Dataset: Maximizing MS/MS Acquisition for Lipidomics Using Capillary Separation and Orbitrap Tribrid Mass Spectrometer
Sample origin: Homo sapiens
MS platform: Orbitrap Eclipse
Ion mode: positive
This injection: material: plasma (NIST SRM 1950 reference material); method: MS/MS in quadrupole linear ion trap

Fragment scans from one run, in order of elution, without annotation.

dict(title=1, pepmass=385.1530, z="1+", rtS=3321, peakList={
    72.9800: 18,
    91.0670: 15,
    149.0201: 17,
    166.9160: 14,
    223.0690: 29,
    225.0920: 62,
    226.0450: 21,
    227.0430: 100,
    229.0550: 15,
    239.0741: 20,
    241.1490: 21,
    297.1591: 26,
    301.0320: 25,
    358.8370: 21
})

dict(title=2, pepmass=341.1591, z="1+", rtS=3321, peakList={
    54.9450: 17,
    57.0020: 14,
    71.0740: 12,
    72.9911: 72,
    81.0380: 7,
    83.0360: 7,
    85.1110: 5,
    91.0360: 67,
    95.0770: 7,
    97.1091: 5,
    99.0701: 100,
    269.1111: 6,
    324.9330: 21,
    325.3481: 6
})

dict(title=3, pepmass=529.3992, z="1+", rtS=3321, peakList={
    85.0861: 7,
    85.9670: 8,
    103.0851: 34,
    104.1370: 82,
    111.0411: 6,
    125.1320: 3,
    133.1771: 3,
    144.9310: 3,
    179.1280: 3,
    184.0640: 100,
    410.1471: 3,
    411.0250: 8,
    431.8080: 6,
    511.4100: 33
})

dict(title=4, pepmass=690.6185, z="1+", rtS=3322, peakList={
    70.9940: 7,
    109.1351: 7,
    161.0480: 12,
    184.0010: 23,
    205.2230: 9,
    233.1750: 9,
    369.3800: 100,
    383.2721: 7,
    426.4580: 7,
    469.8161: 8,
    521.8360: 9,
    549.0170: 11,
    570.5350: 15,
    580.7130: 8
})

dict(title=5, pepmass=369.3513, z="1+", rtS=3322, peakList={
    71.0361: 23,
    73.0741: 31,
    90.9700: 44,
    101.0680: 46,
    111.0110: 65,
    129.0981: 100,
    147.0540: 67,
    148.9861: 13,
    167.0310: 12,
    268.9820: 9,
    284.9741: 60,
    301.0400: 14,
    355.0210: 18,
    357.8030: 52
})

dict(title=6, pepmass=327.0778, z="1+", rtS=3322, peakList={
    56.9731: 7,
    72.9660: 8,
    85.0901: 4,
    91.0990: 8,
    98.9580: 10,
    149.0490: 3,
    221.1660: 83,
    224.9980: 36,
    227.0071: 4,
    230.2771: 2,
    233.0551: 3,
    234.1160: 2,
    239.0840: 100,
    243.9310: 5
})

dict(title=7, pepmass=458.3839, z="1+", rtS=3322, peakList={
    74.0110: 13,
    81.0150: 15,
    88.0960: 100,
    103.0770: 16,
    127.0971: 84,
    153.0351: 22,
    181.1140: 42,
    185.1260: 16,
    199.0901: 34,
    203.1261: 64,
    308.2480: 61,
    357.1120: 17,
    357.9170: 14,
    358.7210: 15
})

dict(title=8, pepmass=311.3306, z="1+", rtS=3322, peakList={
    56.9700: 5,
    68.9850: 3,
    73.0210: 19,
    83.0030: 2,
    85.0830: 2,
    91.0790: 15,
    97.0590: 2,
    109.0950: 2,
    167.0631: 2,
    221.0970: 70,
    225.0060: 35,
    227.0970: 5,
    237.9551: 2,
    239.0240: 100
})

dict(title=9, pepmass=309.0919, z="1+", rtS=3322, peakList={
    56.9810: 16,
    58.9961: 100,
    68.9940: 4,
    80.9300: 4,
    82.9690: 2,
    109.0741: 3,
    117.0730: 8,
    122.9980: 34,
    134.8940: 3,
    137.1270: 2,
    151.0950: 2,
    207.0811: 3,
    212.9211: 8,
    291.0591: 2
})

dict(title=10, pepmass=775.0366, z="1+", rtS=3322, peakList={
    314.3050: 60,
    315.3080: 97,
    355.8470: 31,
    383.7140: 43,
    425.5060: 24,
    425.8110: 48,
    467.8590: 100,
    509.7280: 53,
    510.0471: 47,
    513.7210: 44,
    514.1060: 25,
    541.8930: 50,
    605.0831: 43,
    715.0280: 71
})

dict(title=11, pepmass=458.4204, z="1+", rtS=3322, peakList={
    71.0050: 22,
    74.0650: 13,
    100.0900: 9,
    102.0690: 26,
    127.1070: 100,
    153.0580: 12,
    181.0630: 31,
    198.9801: 17,
    203.1261: 39,
    308.2361: 57,
    356.8430: 14,
    375.1311: 10,
    416.4120: 13,
    441.2920: 11
})

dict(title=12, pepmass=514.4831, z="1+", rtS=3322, peakList={
    88.1001: 100,
    89.1111: 23,
    102.0710: 4,
    357.3150: 7,
    357.7120: 11,
    372.0680: 6,
    385.8830: 9,
    399.9610: 4,
    400.4810: 5,
    400.8311: 4,
    404.0651: 3,
    420.9491: 4,
    427.8051: 4,
    497.3500: 4
})

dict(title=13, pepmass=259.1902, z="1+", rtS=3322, peakList={
    56.9870: 43,
    69.0660: 34,
    83.0700: 44,
    99.0530: 41,
    100.9821: 73,
    110.9921: 89,
    123.0750: 100,
    128.9530: 58,
    133.1040: 50,
    135.1520: 40,
    175.0921: 76,
    199.0420: 58,
    213.1621: 33,
    217.0110: 46
})

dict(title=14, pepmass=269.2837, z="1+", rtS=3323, peakList={
    54.9250: 30,
    56.9921: 17,
    69.0020: 9,
    70.9120: 6,
    81.1050: 6,
    83.0630: 8,
    85.0250: 7,
    95.0830: 3,
    97.1110: 7,
    99.0790: 100,
    111.1000: 4,
    125.0910: 5,
    185.1920: 4,
    213.0350: 4
})

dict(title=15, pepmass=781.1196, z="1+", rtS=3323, peakList={
    86.0850: 17,
    88.0770: 100,
    184.0460: 45,
    388.7550: 12,
    471.0830: 12,
    484.7110: 14,
    509.8170: 28,
    525.0361: 15,
    551.8351: 32,
    576.8751: 13,
    583.6451: 13,
    598.4520: 34,
    722.1901: 12,
    722.5891: 24
})

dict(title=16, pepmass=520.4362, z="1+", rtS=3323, peakList={
    73.8880: 7,
    84.9920: 5,
    97.0670: 4,
    102.1160: 100,
    133.0641: 3,
    148.9420: 6,
    160.0510: 6,
    184.1120: 78,
    265.0881: 3,
    281.8910: 4,
    298.9440: 7,
    299.7630: 3,
    300.1790: 7,
    502.3930: 7
})

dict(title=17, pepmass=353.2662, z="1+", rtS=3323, peakList={
    56.9360: 100,
    69.0671: 31,
    83.0681: 85,
    95.0840: 31,
    97.0690: 25,
    99.0620: 95,
    99.9730: 66,
    111.1210: 61,
    177.0501: 26,
    233.0991: 46,
    237.0211: 33,
    297.2160: 35,
    309.2830: 25,
    335.1640: 36
})

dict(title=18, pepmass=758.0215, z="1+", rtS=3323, peakList={
    184.0251: 100,
    299.0080: 38,
    355.0100: 13,
    356.8751: 16,
    358.9010: 21,
    384.7500: 15,
    400.7340: 11,
    415.0041: 13,
    426.8640: 22,
    429.0480: 13,
    468.8611: 15,
    510.9110: 20,
    525.9780: 13,
    552.8930: 25
})

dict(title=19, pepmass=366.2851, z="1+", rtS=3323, peakList={
    56.9301: 100,
    58.9170: 50,
    69.0070: 17,
    71.0710: 20,
    81.1010: 18,
    84.9670: 18,
    88.1010: 83,
    95.0951: 12,
    101.0681: 49,
    111.1220: 15,
    115.1240: 12,
    149.0490: 22,
    156.9450: 14,
    349.1541: 20
})

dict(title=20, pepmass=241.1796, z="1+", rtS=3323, peakList={
    54.9300: 38,
    56.9900: 100,
    68.9430: 61,
    71.0650: 35,
    83.0741: 48,
    85.0160: 36,
    90.9711: 23,
    95.0811: 34,
    97.1041: 33,
    105.0941: 24,
    110.9490: 30,
    158.9811: 34,
    213.1010: 34,
    223.0570: 73
})

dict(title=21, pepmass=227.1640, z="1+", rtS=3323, peakList={
    52.9860: 1,
    54.9431: 100,
    56.9460: 2,
    68.9951: 2,
    71.0020: 1,
    73.0240: 21,
    81.0880: 1,
    83.0581: 53,
    121.1500: 2,
    135.1160: 1,
    209.1160: 3
})

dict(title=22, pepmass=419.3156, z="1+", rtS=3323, peakList={
    57.0191: 32,
    85.0940: 24,
    86.0920: 18,
    95.0230: 11,
    109.0950: 12,
    125.0210: 8,
    148.9931: 49,
    150.0150: 31,
    171.0571: 100,
    172.0511: 75,
    181.9490: 9,
    319.0460: 15,
    365.7890: 9,
    403.3511: 8
})

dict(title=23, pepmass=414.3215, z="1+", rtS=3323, peakList={
    60.0220: 19,
    73.9920: 14,
    86.0180: 5,
    88.1230: 8,
    102.0260: 100,
    110.0250: 4,
    164.9340: 4,
    267.1100: 6,
    308.3810: 22,
    343.2391: 3,
    356.6851: 7,
    358.9280: 18,
    386.8120: 4,
    396.0630: 4
})

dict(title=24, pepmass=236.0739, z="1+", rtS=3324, peakList={
    55.9060: 9,
    57.0260: 55,
    57.9440: 24,
    76.9380: 8,
    94.9991: 29,
    102.0780: 19,
    104.9780: 9,
    133.0490: 7,
    135.1690: 8,
    140.8900: 43,
    179.0890: 15,
    180.1200: 64,
    218.1290: 14,
    219.0100: 100
})

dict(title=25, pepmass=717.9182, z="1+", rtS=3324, peakList={
    386.8040: 72,
    428.8260: 52,
    470.7990: 66,
    479.8730: 26,
    484.9210: 26,
    485.9490: 48,
    495.8940: 34,
    512.9940: 100,
    516.9200: 32,
    523.8301: 69,
    544.9330: 26,
    565.8640: 65,
    580.8101: 26,
    607.8851: 54
})

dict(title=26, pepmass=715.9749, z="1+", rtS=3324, peakList={
    356.8990: 23,
    384.7371: 84,
    399.7810: 35,
    400.6910: 22,
    426.8231: 91,
    441.7930: 35,
    468.7721: 77,
    483.9330: 30,
    510.9450: 100,
    514.8710: 38,
    542.8931: 30,
    578.9280: 52,
    591.9550: 23,
    606.0390: 40
})

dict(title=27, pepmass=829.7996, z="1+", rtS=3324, peakList={
    70.9981: 6,
    184.0101: 35,
    225.1940: 4,
    272.1430: 8,
    493.7970: 6,
    511.6580: 7,
    523.2590: 9,
    523.5740: 33,
    569.5200: 7,
    570.6091: 100,
    571.1451: 12,
    646.3750: 5,
    646.8570: 6,
    770.6820: 6
})

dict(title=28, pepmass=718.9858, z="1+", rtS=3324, peakList={
    387.7551: 53,
    400.8990: 42,
    426.8960: 36,
    429.7111: 49,
    471.9330: 37,
    480.6911: 39,
    485.8470: 37,
    496.7001: 37,
    512.9800: 44,
    513.9630: 89,
    522.9630: 53,
    524.8521: 100,
    581.8030: 43,
    658.8510: 76
})

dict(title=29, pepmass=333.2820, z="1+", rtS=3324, peakList={
    56.9630: 28,
    71.0370: 21,
    81.0990: 18,
    95.1200: 31,
    96.9931: 22,
    119.1380: 20,
    121.1371: 20,
    132.9600: 29,
    149.1770: 39,
    151.0120: 22,
    196.9471: 100,
    291.0320: 25,
    315.1200: 43,
    318.0830: 32
})

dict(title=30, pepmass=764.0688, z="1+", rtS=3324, peakList={
    87.9920: 17,
    102.1400: 100,
    399.6950: 17,
    412.6671: 16,
    413.0991: 20,
    426.1081: 20,
    427.8500: 20,
    469.8350: 23,
    495.4280: 15,
    510.9621: 24,
    511.7330: 20,
    538.9010: 42,
    540.7970: 22,
    620.8651: 75
})

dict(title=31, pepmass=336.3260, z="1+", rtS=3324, peakList={
    68.9380: 66,
    71.0741: 43,
    81.0850: 36,
    85.0890: 55,
    89.0400: 35,
    94.9660: 62,
    109.0570: 100,
    111.0571: 65,
    135.1650: 47,
    139.1211: 51,
    149.0641: 57,
    275.9061: 58,
    294.2721: 68,
    319.3070: 59
})

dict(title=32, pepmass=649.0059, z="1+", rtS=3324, peakList={
    397.7021: 18,
    398.9231: 25,
    413.8321: 18,
    423.0470: 27,
    440.8810: 38,
    464.8470: 24,
    482.8890: 41,
    496.8411: 25,
    506.8590: 39,
    521.9640: 18,
    525.0440: 32,
    549.0240: 100,
    580.9880: 21,
    588.9800: 22
})

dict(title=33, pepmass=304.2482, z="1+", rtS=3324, peakList={
    54.9860: 9,
    69.0020: 50,
    72.8860: 5,
    81.0850: 7,
    88.0981: 9,
    99.1150: 23,
    111.0780: 100,
    113.0100: 20,
    117.0050: 5,
    142.9910: 7,
    199.1581: 8,
    215.1440: 19,
    276.3201: 6,
    287.0080: 7
})

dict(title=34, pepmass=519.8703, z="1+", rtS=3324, peakList={
    167.0250: 9,
    239.1460: 12,
    240.1300: 9,
    298.9961: 32,
    300.0941: 41,
    325.6510: 11,
    358.0400: 13,
    416.1100: 11,
    460.2121: 12,
    477.3191: 14,
    477.7920: 100,
    491.8831: 9,
    495.7980: 44,
    498.8040: 10
})

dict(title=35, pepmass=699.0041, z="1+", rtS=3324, peakList={
    148.9650: 43,
    221.0500: 89,
    225.0240: 68,
    226.0330: 29,
    239.0450: 100,
    240.1070: 66,
    295.0560: 54,
    299.0890: 56,
    300.0531: 29,
    369.0650: 48,
    369.9011: 30,
    472.8101: 33,
    556.7720: 31,
    634.9910: 43
})

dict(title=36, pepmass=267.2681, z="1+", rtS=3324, peakList={
    57.0381: 100,
    69.0210: 19,
    71.0061: 13,
    95.0910: 13,
    97.0701: 15,
    99.0280: 18,
    101.0580: 13,
    109.1160: 24,
    123.0580: 16,
    147.0290: 15,
    148.9990: 13,
    150.9600: 14,
    207.1370: 19,
    249.1960: 19
})

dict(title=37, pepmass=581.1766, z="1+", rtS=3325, peakList={
    196.9630: 12,
    353.4350: 12,
    353.8910: 12,
    381.7940: 100,
    410.6841: 11,
    411.1130: 15,
    412.1301: 16,
    423.8000: 54,
    424.1250: 18,
    465.7100: 36,
    507.7210: 26,
    508.0920: 15,
    539.6611: 13,
    549.8281: 17
})

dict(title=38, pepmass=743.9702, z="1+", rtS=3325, peakList={
    384.7180: 23,
    400.8760: 12,
    412.7570: 49,
    427.7370: 26,
    441.7580: 11,
    454.7900: 50,
    469.9740: 33,
    483.7681: 12,
    496.8880: 53,
    511.8900: 67,
    525.8910: 21,
    538.9000: 99,
    578.7880: 18,
    620.8901: 100
})

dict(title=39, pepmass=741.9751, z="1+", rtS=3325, peakList={
    382.7231: 18,
    410.7090: 46,
    425.8331: 26,
    452.8390: 44,
    466.7290: 9,
    467.8110: 43,
    482.9900: 16,
    494.9010: 54,
    509.8810: 83,
    524.0411: 21,
    536.9600: 98,
    576.8250: 12,
    618.9410: 100,
    699.9020: 13
})

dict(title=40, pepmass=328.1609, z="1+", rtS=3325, peakList={
    56.9770: 10,
    71.0170: 3,
    72.9260: 7,
    91.0970: 6,
    95.1031: 3,
    99.0950: 13,
    102.1310: 3,
    153.9830: 4,
    221.1070: 86,
    225.0760: 33,
    227.0440: 3,
    239.0121: 100,
    243.9870: 3,
    310.0940: 4
})

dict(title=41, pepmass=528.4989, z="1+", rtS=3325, peakList={
    57.0470: 2,
    85.0360: 6,
    86.0850: 5,
    102.1200: 100,
    103.0981: 19,
    184.0940: 62,
    258.1050: 4,
    273.0110: 3,
    284.2231: 2,
    375.8440: 3,
    403.7400: 5,
    411.2810: 4,
    511.3560: 13,
    520.5480: 3
})

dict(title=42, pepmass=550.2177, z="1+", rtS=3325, peakList={
    221.0540: 4,
    223.0200: 2,
    225.0510: 3,
    227.0030: 3,
    239.0690: 3,
    241.1010: 5,
    356.7950: 31,
    372.1940: 3,
    383.7501: 4,
    384.6920: 100,
    426.1341: 3,
    426.8181: 61,
    468.8820: 38,
    510.9100: 14
})

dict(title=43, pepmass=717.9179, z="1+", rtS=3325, peakList={
    183.9821: 83,
    384.8990: 60,
    426.7061: 67,
    429.7020: 54,
    468.9330: 61,
    470.6721: 62,
    471.8590: 60,
    483.6880: 74,
    510.8711: 85,
    513.8940: 83,
    553.0330: 100,
    566.8380: 71,
    658.7350: 54,
    659.1200: 80
})

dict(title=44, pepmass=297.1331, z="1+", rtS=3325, peakList={
    54.9350: 17,
    56.9551: 18,
    69.0351: 9,
    73.0421: 24,
    81.0971: 12,
    83.0421: 10,
    91.0431: 27,
    225.0410: 38,
    226.0020: 17,
    226.9321: 100,
    228.9100: 18,
    281.0530: 14,
    282.9490: 14,
    297.1360: 17
})

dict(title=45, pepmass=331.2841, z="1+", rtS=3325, peakList={
    71.0341: 20,
    83.0210: 8,
    85.0890: 13,
    91.0551: 13,
    95.0650: 14,
    99.0340: 100,
    108.1270: 15,
    109.0861: 8,
    111.1031: 8,
    149.0680: 9,
    176.9570: 9,
    229.0261: 26,
    271.0691: 10,
    313.2470: 11
})

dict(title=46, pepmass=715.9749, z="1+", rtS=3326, peakList={
    384.7220: 34,
    385.8080: 61,
    426.7360: 49,
    428.0070: 50,
    468.9100: 43,
    469.7410: 65,
    484.8040: 33,
    511.9701: 100,
    515.6640: 29,
    522.8660: 38,
    543.9400: 28,
    579.9310: 83,
    592.9830: 33,
    606.9970: 59
})

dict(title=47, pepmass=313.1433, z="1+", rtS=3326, peakList={
    57.0181: 28,
    68.9751: 14,
    81.0971: 32,
    91.1030: 47,
    92.0980: 25,
    93.0590: 16,
    95.0510: 15,
    97.0870: 23,
    121.0100: 48,
    139.1000: 100,
    149.0480: 37,
    185.1260: 23,
    203.1320: 83,
    226.1451: 30
})

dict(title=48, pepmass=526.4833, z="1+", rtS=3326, peakList={
    88.9710: 13,
    100.1030: 100,
    133.1481: 7,
    177.0461: 8,
    201.8641: 6,
    257.2841: 6,
    327.0500: 7,
    327.3770: 5,
    371.9150: 6,
    372.9151: 6,
    400.8560: 33,
    435.0810: 5,
    442.7710: 8,
    456.1340: 6
})

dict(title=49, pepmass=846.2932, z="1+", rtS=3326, peakList={
    80.9840: 15,
    109.0870: 17,
    149.0540: 27,
    221.0230: 63,
    224.9530: 38,
    239.0280: 100,
    271.1011: 14,
    286.1511: 39,
    286.9740: 15,
    295.1020: 41,
    299.0121: 56,
    359.0620: 17,
    369.0981: 36,
    575.4300: 37
})

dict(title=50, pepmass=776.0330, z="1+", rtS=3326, peakList={
    384.8011: 51,
    426.8080: 54,
    441.7721: 30,
    468.8961: 47,
    483.8411: 34,
    510.9290: 100,
    514.7711: 60,
    526.9970: 25,
    542.9670: 60,
    578.9880: 38,
    591.9530: 22,
    605.9841: 30,
    715.7940: 26,
    716.1321: 32
})

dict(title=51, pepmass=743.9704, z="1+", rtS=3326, peakList={
    183.9830: 16,
    286.3031: 64,
    401.8070: 13,
    414.7390: 56,
    428.7870: 18,
    429.7320: 25,
    456.7420: 34,
    471.9270: 20,
    498.9380: 44,
    513.8810: 60,
    528.0590: 17,
    540.8181: 100,
    580.9141: 15,
    622.9790: 84
})

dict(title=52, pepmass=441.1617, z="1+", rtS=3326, peakList={
    83.0231: 3,
    88.0690: 5,
    99.0630: 100,
    102.0760: 5,
    128.9800: 3,
    159.1011: 4,
    352.1430: 36,
    354.3550: 3,
    356.7270: 37,
    370.7910: 32,
    381.1510: 6,
    385.1911: 3,
    399.1110: 6,
    423.3881: 3
})

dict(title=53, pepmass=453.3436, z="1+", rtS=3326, peakList={
    69.0370: 6,
    84.9790: 5,
    100.1181: 7,
    102.1070: 6,
    123.1430: 7,
    209.1600: 15,
    210.1510: 30,
    226.1630: 12,
    276.7590: 5,
    326.3510: 7,
    336.1840: 11,
    417.2771: 7,
    435.2540: 100,
    436.0431: 5
})

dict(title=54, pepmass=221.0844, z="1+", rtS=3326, peakList={
    57.0370: 6,
    69.0231: 4,
    73.0230: 28,
    74.0390: 4,
    75.0210: 13,
    91.0411: 24,
    92.0220: 4,
    93.0541: 14,
    121.0260: 6,
    139.1230: 3,
    148.9740: 100,
    177.0470: 7,
    205.0220: 3,
    208.9610: 11
})

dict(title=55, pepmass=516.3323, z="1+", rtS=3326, peakList={
    56.8900: 3,
    59.9941: 2,
    85.0580: 6,
    88.0390: 8,
    89.0050: 6,
    102.1141: 100,
    119.0691: 17,
    121.0181: 3,
    127.0390: 3,
    240.0620: 2,
    327.2550: 12,
    355.3361: 12,
    446.1500: 2,
    498.5410: 2
})

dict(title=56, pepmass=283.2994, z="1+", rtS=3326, peakList={
    56.9800: 2,
    88.0380: 32,
    142.0950: 100,
    211.0280: 1,
    254.9050: 1
})

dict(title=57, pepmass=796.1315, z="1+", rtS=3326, peakList={
    102.0940: 100,
    184.0710: 70,
    426.7100: 6,
    445.6770: 5,
    468.7101: 8,
    511.0891: 5,
    512.9490: 5,
    524.8350: 6,
    526.0350: 7,
    552.8040: 6,
    553.1160: 23,
    585.0810: 12,
    616.5610: 5,
    736.1180: 7
})

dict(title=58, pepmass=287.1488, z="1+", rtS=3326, peakList={
    54.9310: 25,
    56.9340: 33,
    69.0730: 61,
    81.1040: 34,
    99.0721: 100,
    107.1440: 23,
    109.0380: 22,
    111.0540: 53,
    123.0680: 30,
    135.0770: 37,
    143.0480: 25,
    160.9730: 58,
    203.2210: 28,
    269.0930: 44
})

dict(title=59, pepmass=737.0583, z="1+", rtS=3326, peakList={
    102.1400: 14,
    384.8370: 45,
    426.7110: 48,
    441.7111: 32,
    468.8920: 77,
    483.7440: 21,
    510.8621: 52,
    525.7700: 24,
    553.0051: 100,
    557.8640: 17,
    584.9160: 26,
    619.7850: 34,
    658.8150: 45,
    659.2290: 15
})

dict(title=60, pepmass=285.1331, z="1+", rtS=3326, peakList={
    54.8981: 48,
    56.9920: 100,
    69.0350: 33,
    88.0810: 34,
    97.0601: 23,
    98.9460: 68,
    109.1270: 39,
    142.0060: 58,
    143.0290: 45,
    144.1440: 57,
    161.0220: 40,
    187.1560: 23,
    267.0970: 33,
    268.9641: 80
})

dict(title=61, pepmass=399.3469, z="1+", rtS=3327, peakList={
    88.0750: 83,
    101.0300: 19,
    102.0831: 12,
    147.1290: 19,
    165.0470: 14,
    221.2690: 26,
    239.1741: 21,
    249.2210: 56,
    267.1510: 63,
    277.1230: 54,
    295.1630: 33,
    356.8810: 40,
    358.9181: 28,
    372.8110: 100
})

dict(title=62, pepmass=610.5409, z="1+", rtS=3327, peakList={
    149.0560: 19,
    221.0391: 23,
    239.0990: 27,
    285.0391: 14,
    299.3040: 14,
    313.3381: 19,
    337.1981: 14,
    354.9951: 100,
    355.4141: 20,
    372.8470: 13,
    414.9471: 18,
    418.9020: 20,
    510.8520: 12,
    575.5280: 28
})

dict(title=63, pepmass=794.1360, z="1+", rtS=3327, peakList={
    184.0610: 100,
    237.9940: 8,
    317.1870: 8,
    385.8260: 6,
    500.1091: 9,
    515.7491: 8,
    522.0920: 7,
    539.9521: 7,
    550.7750: 18,
    551.1650: 7,
    583.0680: 6,
    585.0640: 10,
    606.3760: 9,
    653.6440: 9
})

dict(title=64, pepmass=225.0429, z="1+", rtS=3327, peakList={
    55.0150: 100,
    56.9321: 2,
    67.0390: 1,
    68.9840: 2,
    73.0120: 20,
    81.0511: 1,
    83.0910: 52,
    93.0921: 1,
    95.0280: 1,
    100.1330: 5,
    111.1230: 1,
    121.0281: 2,
    209.0710: 2
})

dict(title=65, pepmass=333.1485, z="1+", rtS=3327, peakList={
    57.0090: 47,
    71.0590: 33,
    94.9340: 19,
    97.0740: 36,
    99.0540: 34,
    119.0611: 26,
    133.0931: 28,
    149.0691: 34,
    163.0521: 20,
    197.0630: 100,
    287.0300: 19,
    291.1030: 41,
    315.2170: 18,
    318.0450: 18
})

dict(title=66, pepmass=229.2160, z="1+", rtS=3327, peakList={
    54.9281: 13,
    57.0340: 6,
    68.9810: 20,
    83.0971: 7,
    88.0800: 12,
    95.0290: 5,
    100.0390: 100,
    104.9001: 4,
    108.0160: 8,
    114.0831: 17,
    115.0721: 9,
    142.0060: 4,
    151.0270: 11,
    183.0361: 4
})

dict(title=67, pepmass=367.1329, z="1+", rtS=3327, peakList={
    58.9500: 13,
    82.9911: 5,
    85.0230: 6,
    87.0630: 7,
    100.9891: 100,
    159.0680: 6,
    165.0441: 5,
    197.0290: 47,
    198.0330: 61,
    333.2920: 4,
    350.1220: 6,
    350.4240: 5,
    353.8381: 17,
    357.8531: 8
})

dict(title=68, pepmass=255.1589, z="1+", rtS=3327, peakList={
    55.0031: 19,
    56.9430: 76,
    71.0400: 25,
    80.9710: 16,
    83.0960: 28,
    95.1130: 16,
    99.0911: 15,
    108.9960: 29,
    121.0410: 18,
    135.0950: 16,
    149.0470: 19,
    173.1340: 16,
    194.9460: 16,
    255.1560: 100
})

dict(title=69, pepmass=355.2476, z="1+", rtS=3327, peakList={
    56.9761: 20,
    73.0871: 58,
    91.0780: 59,
    147.0090: 5,
    149.0300: 6,
    151.0860: 6,
    165.0860: 8,
    221.1780: 8,
    249.1680: 27,
    267.1520: 19,
    268.9471: 15,
    277.1850: 10,
    284.9120: 100,
    295.1500: 5
})

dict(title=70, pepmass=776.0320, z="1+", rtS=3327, peakList={
    386.8170: 47,
    428.7000: 50,
    469.9011: 22,
    470.7040: 32,
    471.0651: 28,
    485.8960: 24,
    513.1020: 100,
    516.7950: 48,
    544.8920: 50,
    566.8170: 17,
    581.0350: 55,
    593.9160: 23,
    608.0311: 37,
    718.0231: 69
})

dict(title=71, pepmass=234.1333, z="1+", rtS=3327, peakList={
    44.9901: 23,
    54.9260: 16,
    70.9251: 14,
    83.0390: 19,
    89.0820: 9,
    111.0861: 52,
    129.0470: 11,
    147.0100: 13,
    155.0110: 62,
    173.0630: 76,
    177.9161: 9,
    199.0290: 11,
    205.9480: 12,
    217.0670: 100
})

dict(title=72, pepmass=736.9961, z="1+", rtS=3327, peakList={
    356.8280: 24,
    384.6640: 31,
    385.1100: 18,
    426.8151: 57,
    468.9521: 17,
    510.8490: 63,
    525.9321: 34,
    537.9951: 22,
    542.8760: 18,
    552.9371: 100,
    584.9431: 37,
    616.9910: 19,
    619.9440: 35,
    658.8911: 52
})

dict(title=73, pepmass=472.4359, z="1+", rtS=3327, peakList={
    74.0110: 33,
    100.0941: 18,
    213.1130: 18,
    231.1610: 81,
    234.2111: 18,
    356.6780: 100,
    357.0471: 63,
    358.8950: 25,
    360.7710: 23,
    374.8841: 21,
    384.7201: 55,
    389.0300: 18,
    424.3591: 18,
    430.5000: 17
})

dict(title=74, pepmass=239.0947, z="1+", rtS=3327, peakList={
    57.0000: 33,
    68.9400: 19,
    73.0141: 48,
    83.0930: 21,
    91.0250: 44,
    94.9530: 18,
    97.1040: 15,
    110.0830: 14,
    111.1410: 14,
    133.1550: 14,
    169.8771: 14,
    180.1161: 15,
    198.0170: 15,
    222.0780: 100
})

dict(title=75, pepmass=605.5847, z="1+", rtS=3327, peakList={
    69.0280: 13,
    80.9910: 20,
    83.0900: 9,
    96.9900: 22,
    109.0670: 17,
    265.3210: 11,
    299.2810: 100,
    346.3680: 62,
    402.8800: 10,
    415.8031: 13,
    431.0701: 10,
    514.6970: 9,
    563.9750: 16,
    570.5920: 62
})

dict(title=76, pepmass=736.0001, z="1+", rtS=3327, peakList={
    102.1121: 80,
    383.6890: 34,
    425.7630: 37,
    467.9690: 80,
    510.0020: 80,
    510.9200: 34,
    512.9611: 31,
    525.8320: 32,
    551.7841: 51,
    552.2320: 67,
    583.8690: 39,
    618.8550: 86,
    621.0110: 49,
    658.0231: 100
})

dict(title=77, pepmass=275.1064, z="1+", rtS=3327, peakList={
    57.0211: 11,
    71.0000: 10,
    83.0960: 10,
    95.0760: 18,
    104.9491: 100,
    109.0950: 7,
    121.0810: 9,
    123.1141: 12,
    135.0970: 12,
    147.1571: 7,
    149.1390: 11,
    178.9301: 7,
    197.1771: 44,
    257.1770: 18
})

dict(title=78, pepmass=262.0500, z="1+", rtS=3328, peakList={
    56.9940: 21,
    95.1050: 10,
    99.0721: 63,
    121.9881: 9,
    147.9740: 10,
    158.9650: 18,
    159.9060: 23,
    171.9091: 12,
    173.0481: 11,
    173.9710: 10,
    177.9700: 100,
    189.9730: 13,
    217.9811: 10,
    244.0951: 17
})

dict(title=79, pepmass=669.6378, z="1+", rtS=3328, peakList={
    102.0600: 31,
    106.9700: 19,
    108.9030: 21,
    147.1351: 19,
    189.0320: 16,
    215.2471: 17,
    369.3270: 57,
    370.3980: 100,
    371.2600: 17,
    413.4350: 16,
    445.4040: 20,
    491.7850: 17,
    547.1730: 32,
    616.4740: 17
})

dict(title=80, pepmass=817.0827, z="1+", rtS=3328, peakList={
    184.0390: 100,
    355.7950: 24,
    383.7580: 31,
    398.7190: 24,
    425.7540: 23,
    509.7631: 24,
    524.9660: 39,
    525.9550: 26,
    536.8320: 27,
    550.9090: 20,
    551.7281: 19,
    552.1130: 32,
    553.0140: 20,
    583.9391: 23
})

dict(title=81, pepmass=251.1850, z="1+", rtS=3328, peakList={
    56.9730: 49,
    58.9271: 100,
    59.9470: 28,
    98.9250: 12,
    101.0700: 20,
    150.1800: 15,
    168.0241: 13,
    178.0830: 18,
    192.0370: 25,
    196.0960: 35,
    224.1771: 57,
    233.8510: 12,
    234.2180: 70,
    235.1580: 51
})

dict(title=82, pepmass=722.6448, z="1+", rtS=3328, peakList={
    74.0900: 100,
    147.0591: 15,
    316.8230: 13,
    431.4911: 9,
    444.8891: 16,
    511.4590: 8,
    528.7160: 15,
    546.5290: 12,
    558.2680: 24,
    594.8110: 8,
    596.6821: 10,
    598.4811: 27,
    598.8721: 10,
    607.3940: 14
})

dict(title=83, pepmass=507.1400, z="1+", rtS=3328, peakList={
    122.9700: 77,
    123.9101: 28,
    352.9330: 14,
    353.4280: 15,
    353.8360: 45,
    354.3500: 10,
    367.8520: 16,
    381.9180: 100,
    395.6501: 48,
    408.9181: 14,
    423.8860: 72,
    466.0991: 10,
    479.7501: 15,
    490.5000: 14
})

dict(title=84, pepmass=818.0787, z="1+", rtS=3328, peakList={
    184.0710: 50,
    356.7301: 29,
    384.9400: 55,
    426.8210: 34,
    468.8051: 41,
    494.9960: 27,
    495.9270: 30,
    510.9471: 68,
    525.5880: 45,
    538.1310: 25,
    552.6500: 34,
    552.9980: 100,
    579.8661: 26,
    585.0180: 34
})

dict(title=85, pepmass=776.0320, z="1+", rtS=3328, peakList={
    270.9030: 46,
    387.8151: 56,
    400.7771: 47,
    429.7430: 69,
    444.7940: 77,
    471.8370: 88,
    512.7961: 39,
    513.8580: 92,
    544.9380: 49,
    545.8871: 70,
    556.0891: 65,
    566.9161: 71,
    582.0101: 100,
    718.9140: 46
})

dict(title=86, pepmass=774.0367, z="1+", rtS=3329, peakList={
    148.9480: 26,
    166.9961: 15,
    184.0060: 25,
    221.1570: 83,
    224.9990: 45,
    239.0580: 100,
    281.1790: 13,
    295.0430: 46,
    299.0960: 65,
    368.9510: 14,
    369.3100: 25,
    464.8200: 16,
    506.9170: 27,
    538.9011: 31
})

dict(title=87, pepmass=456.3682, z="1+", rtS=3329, peakList={
    56.9330: 7,
    58.8990: 6,
    73.9791: 32,
    84.9870: 7,
    88.1121: 14,
    95.0581: 5,
    102.1180: 100,
    131.0971: 5,
    201.9710: 5,
    232.1151: 10,
    267.3300: 5,
    334.6880: 8,
    357.1370: 5,
    421.3411: 8
})

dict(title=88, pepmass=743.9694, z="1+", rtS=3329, peakList={
    74.0210: 10,
    184.0040: 100,
    287.2610: 12,
    443.7910: 9,
    457.6980: 14,
    472.7951: 10,
    513.8970: 20,
    527.7950: 10,
    528.8680: 16,
    540.8300: 18,
    541.8940: 27,
    622.7710: 22,
    623.8080: 25,
    698.7220: 9
})

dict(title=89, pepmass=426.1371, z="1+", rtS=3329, peakList={
    56.9590: 4,
    100.9771: 11,
    228.9881: 46,
    270.9970: 28,
    289.0040: 4,
    349.1381: 8,
    354.4150: 4,
    354.7560: 3,
    355.8080: 100,
    356.9510: 7,
    357.7751: 4,
    369.4250: 3,
    369.7730: 6,
    384.1430: 14
})

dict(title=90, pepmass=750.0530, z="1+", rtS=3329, peakList={
    88.0690: 100,
    357.0751: 15,
    395.8440: 25,
    415.7910: 13,
    426.0600: 16,
    464.2900: 22,
    499.3080: 24,
    526.6760: 16,
    539.1451: 15,
    585.0170: 12,
    620.7990: 23,
    621.1610: 12,
    667.5070: 15,
    672.0050: 14
})

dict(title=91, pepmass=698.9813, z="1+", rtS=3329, peakList={
    149.0680: 33,
    167.0361: 24,
    221.0680: 63,
    222.0450: 34,
    225.1370: 52,
    239.1460: 100,
    239.9931: 42,
    295.1070: 42,
    296.0390: 24,
    299.0550: 42,
    369.1240: 35,
    556.9370: 33,
    588.9111: 26,
    635.1451: 43
})
